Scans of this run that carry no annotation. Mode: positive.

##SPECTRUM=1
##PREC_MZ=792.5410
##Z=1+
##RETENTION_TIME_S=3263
            Ion m/z  relative abundance
=======================================
           184.0184                  21
           605.6282                   3
           606.6904                   7
           607.6512                  20
           651.5939                 100
END

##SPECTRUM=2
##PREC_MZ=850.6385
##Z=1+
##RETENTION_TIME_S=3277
            Ion m/z  relative abundance
=======================================
           221.9720                   4
           566.2518                   6
           637.6168                  10
           651.5971                 100
           665.6581                  15
           729.6594                   8
           749.6255                  15
           752.6824                   5
           763.5562                   8
           768.5920                  41
           790.7657                   4
           791.6881                   8
           792.6810                  18
           832.6970                   7
END

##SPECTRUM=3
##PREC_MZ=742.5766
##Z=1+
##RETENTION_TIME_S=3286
            Ion m/z  relative abundance
=======================================
           184.0218                  31
           601.6327                 100
           602.2587                   3
           681.5903                   3
           682.5945                  26
           683.5873                  12
END

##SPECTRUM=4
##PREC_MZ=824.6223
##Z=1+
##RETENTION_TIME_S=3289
            Ion m/z  relative abundance
=======================================
           183.9645                  35
           185.0642                  17
           186.0656                   4
           262.2013                   4
           625.6089                  16
           639.6312                 100
           723.5988                   5
           726.7397                   3
           737.7082                   4
           742.0521                   7
           742.6795                  19
           765.6559                  10
           766.6923                  43
           806.6695                  13
END

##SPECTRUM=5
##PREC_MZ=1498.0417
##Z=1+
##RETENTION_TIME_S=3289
            Ion m/z  relative abundance
=======================================
           364.3471                  11
           731.6708                  37
           732.6299                 100
           746.5350                  12
           748.6483                  37
           749.5303                  39
           750.6310                  10
           766.6405                  87
           767.6382                  27
           780.7618                  10
           792.6831                  14
           949.6907                  33
           950.7823                  42
           970.8328                   9
END

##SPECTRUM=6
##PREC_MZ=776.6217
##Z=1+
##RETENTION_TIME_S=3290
            Ion m/z  relative abundance
=======================================
           124.9993                   3
           184.0728                 100
           185.0765                  15
           186.0773                  14
           187.0807                   4
END

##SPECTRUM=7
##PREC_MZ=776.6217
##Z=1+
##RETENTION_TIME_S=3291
            Ion m/z  relative abundance
=======================================
           183.9803                  17
           184.9891                   4
           186.0638                   3
           390.3306                   3
           392.4231                   3
           577.5678                  34
           591.5986                 100
           592.3968                   2
           607.5633                  28
           635.6959                  13
           717.6138                   4
           718.6977                  12
           733.6591                   4
           758.8478                   3
END

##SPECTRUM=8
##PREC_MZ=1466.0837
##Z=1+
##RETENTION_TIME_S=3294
            Ion m/z  relative abundance
=======================================
            98.9837                   4
           124.9994                  12
           160.1089                   2
           184.0728                 100
           185.0768                  11
           396.2527                   2
           674.3958                   2
           850.8309                   2
          1285.3480                   2
END

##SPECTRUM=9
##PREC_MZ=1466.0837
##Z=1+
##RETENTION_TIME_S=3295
            Ion m/z  relative abundance
=======================================
           719.7958                  30
           720.7078                  25
           732.0369                  26
           732.6839                 100
           733.6986                  72
           734.6187                  73
           735.6808                  90
           736.7003                  21
           747.7122                  19
           748.6935                  34
           749.7900                  21
           917.7517                  21
           918.7671                  52
           919.6614                  37
END

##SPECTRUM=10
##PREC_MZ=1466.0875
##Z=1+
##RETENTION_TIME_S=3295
            Ion m/z  relative abundance
=======================================
           718.6285                  27
           719.6367                  40
           720.6190                  34
           731.6660                  36
           732.5936                  85
           734.5773                 100
           735.6693                  31
           746.6150                  34
           747.6074                  39
           748.6606                  27
           761.6182                   9
           792.5696                   9
           917.6288                  51
           918.6874                  52
END

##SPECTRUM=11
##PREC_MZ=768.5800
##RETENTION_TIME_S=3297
            Ion m/z  relative abundance
=======================================
           184.0276                 100
           184.9775                  13
           186.0113                   3
           526.4130                   2
           527.4189                   5
           585.5784                   2
           626.7078                   2
           627.6411                   8
           708.6595                   8
           709.6057                  12
END

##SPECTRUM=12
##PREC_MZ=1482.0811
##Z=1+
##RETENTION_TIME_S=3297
            Ion m/z  relative abundance
=======================================
           716.6241                  78
           730.5660                   9
           734.6184                  20
           735.6616                  44
           736.6578                  29
           745.7434                   9
           746.7491                  35
           747.6367                  29
           748.7269                  33
           764.6451                  14
           766.6534                 100
           780.6136                  10
           792.5986                  10
          1423.2388                  13
END

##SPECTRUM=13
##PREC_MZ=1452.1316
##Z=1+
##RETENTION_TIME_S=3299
            Ion m/z  relative abundance
=======================================
           716.6663                   3
           718.6183                 100
           719.6234                   6
           732.6893                  11
           734.6158                  62
           735.6100                   7
           748.6265                  14
           901.6969                   4
           917.6659                   9
          1393.0834                   4
END

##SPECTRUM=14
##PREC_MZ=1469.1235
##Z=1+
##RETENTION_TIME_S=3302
            Ion m/z  relative abundance
=======================================
           734.6769                 100
           735.5891                  88
           748.6349                  15
           749.6344                  13
           917.6239                   6
           918.6464                   7
          1410.0717                   5
END

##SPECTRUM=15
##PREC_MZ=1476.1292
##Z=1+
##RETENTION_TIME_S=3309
            Ion m/z  relative abundance
=======================================
           716.6298                  18
           730.6292                   2
           734.6580                  99
           742.6576                 100
           748.6816                  14
           756.7045                  15
           760.6770                  19
           774.7908                   3
           899.6605                   2
           917.7274                   8
           925.6691                   5
          1417.1565                   7
END

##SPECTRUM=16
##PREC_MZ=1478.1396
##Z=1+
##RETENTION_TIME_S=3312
            Ion m/z  relative abundance
=======================================
           717.8173                   5
           718.6733                 100
           732.6863                  11
           734.6479                  18
           743.8069                   3
           744.6892                  29
           748.6779                   4
           758.7130                   3
           760.6580                  70
           761.6649                   3
           774.6759                  16
           901.7419                   4
           943.7043                  11
          1419.1621                   7
END

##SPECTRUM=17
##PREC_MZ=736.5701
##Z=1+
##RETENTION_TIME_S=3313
            Ion m/z  relative abundance
=======================================
           124.9995                   3
           184.0728                 100
           185.0764                  24
           186.0772                  10
END

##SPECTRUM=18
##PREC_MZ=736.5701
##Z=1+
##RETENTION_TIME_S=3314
            Ion m/z  relative abundance
=======================================
           183.9958                 100
           184.9930                  29
           186.0076                  10
END

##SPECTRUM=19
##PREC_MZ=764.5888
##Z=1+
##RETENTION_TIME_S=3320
            Ion m/z  relative abundance
=======================================
           124.9995                   4
           184.0728                 100
           185.0765                  44
           186.0772                  45
           187.0806                  10
END

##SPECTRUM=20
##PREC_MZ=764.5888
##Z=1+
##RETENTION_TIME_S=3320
            Ion m/z  relative abundance
=======================================
           184.0018                 100
           184.9668                  46
           185.9651                  52
           186.9869                  13
           188.0656                   2
           705.5165                  12
END

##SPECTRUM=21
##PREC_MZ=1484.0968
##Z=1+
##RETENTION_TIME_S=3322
            Ion m/z  relative abundance
=======================================
           692.6960                  18
           707.1810                  11
           718.6838                  60
           726.6146                  36
           732.7223                  21
           742.7238                  22
           744.6409                  83
           756.8663                  11
           768.7178                 100
           769.8095                  20
           782.7865                  52
           794.9625                  11
           925.7649                   9
          1427.1954                  25
END

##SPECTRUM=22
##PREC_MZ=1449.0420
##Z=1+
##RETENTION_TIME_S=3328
            Ion m/z  relative abundance
=======================================
           361.2675                  12
           362.3574                   5
           364.2739                  34
           365.2474                   8
           484.2981                   3
           583.5815                  11
           584.5704                   8
           706.5724                   4
           707.6190                   4
           724.5754                 100
           725.5969                  88
           946.9109                  11
           947.8295                  27
END

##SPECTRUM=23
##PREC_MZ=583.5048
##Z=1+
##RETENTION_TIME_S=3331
            Ion m/z  relative abundance
=======================================
           201.0856                   7
           203.1146                   9
           267.1712                   6
           269.2601                  19
           271.2577                   5
           277.2097                   6
           279.2157                 100
           285.1824                  13
           287.1989                   8
           491.5151                  15
           509.5667                   6
           527.3925                   5
           547.6169                   5
           565.5544                  31
END

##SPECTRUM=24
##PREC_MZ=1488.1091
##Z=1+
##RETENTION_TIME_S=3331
            Ion m/z  relative abundance
=======================================
           599.5441                  33
           669.6682                  20
           706.6174                  10
           720.5740                  40
           723.3998                  16
           728.7006                  63
           744.7830                 100
           745.7919                  23
           770.6003                  14
           782.6947                  90
           885.6841                  16
           911.6135                  11
           927.8397                  11
          1427.1107                  20
END

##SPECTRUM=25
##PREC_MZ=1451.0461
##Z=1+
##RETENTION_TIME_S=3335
            Ion m/z  relative abundance
=======================================
           361.2639                  11
           362.3075                  11
           364.2884                  31
           365.2743                  18
           584.5717                  10
           585.6161                  12
           724.6063                  43
           725.6395                 100
           726.6080                  94
           727.6520                  35
           760.6696                  13
           947.8905                  12
           948.8669                  24
           949.8354                  18
END

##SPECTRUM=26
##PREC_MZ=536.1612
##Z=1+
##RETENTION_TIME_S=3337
            Ion m/z  relative abundance
=======================================
           147.0653                  20
           149.0445                  34
           167.0550                   3
           221.0839                  13
           223.0632                   9
           239.0944                   3
           281.0504                 100
           299.0608                  46
           326.9648                  15
           341.0170                  16
           344.9754                  10
           359.0278                   7
           415.0358                  43
           503.1065                   3
END

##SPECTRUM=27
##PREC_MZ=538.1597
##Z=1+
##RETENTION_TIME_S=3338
            Ion m/z  relative abundance
=======================================
           147.0652                  45
           149.0445                  80
           151.0411                  23
           221.0840                  17
           281.0503                  96
           282.0507                  46
           283.0474                 100
           299.0605                  43
           300.0616                  20
           301.0583                  50
           328.9625                  32
           343.0151                  18
           346.9736                  24
           417.0330                  25
END

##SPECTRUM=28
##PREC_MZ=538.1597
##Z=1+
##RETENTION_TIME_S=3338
            Ion m/z  relative abundance
=======================================
           281.0935                  11
           282.0961                   7
           283.1004                  15
           299.1251                   2
           301.0927                   2
           504.1724                   6
           505.2126                  46
           520.4473                  21
           521.2245                 100
END

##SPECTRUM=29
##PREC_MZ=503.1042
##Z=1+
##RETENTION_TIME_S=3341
            Ion m/z  relative abundance
=======================================
           147.0653                  56
           149.0445                  95
           167.0549                   8
           221.0839                  28
           239.0945                   6
           265.0190                   4
           281.0504                 100
           299.0607                  46
           324.9858                   5
           326.9647                  44
           341.0169                  17
           344.9753                  36
           359.0274                   8
           415.0356                  10
END

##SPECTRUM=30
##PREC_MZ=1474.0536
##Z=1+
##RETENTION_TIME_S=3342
            Ion m/z  relative abundance
=======================================
           364.4091                  21
           387.3130                  26
           510.4012                  12
           706.8502                  23
           708.8588                   9
           724.6658                  59
           730.8708                  23
           744.6779                  33
           749.8580                  18
           750.7448                 100
           768.8137                  24
           782.4465                  25
           972.9796                  27
          1415.3407                  12
END

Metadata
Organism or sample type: Homo sapiens
Instrument: LTQ Orbitrap Velos
Study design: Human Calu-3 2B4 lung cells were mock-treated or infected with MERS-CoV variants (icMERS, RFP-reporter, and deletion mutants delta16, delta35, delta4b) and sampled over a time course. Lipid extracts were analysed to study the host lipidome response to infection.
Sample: time: 18 hours; material: Calu-3 2B4 cells; method: lipidomics, positive mode; treatment: mock infection
Dataset: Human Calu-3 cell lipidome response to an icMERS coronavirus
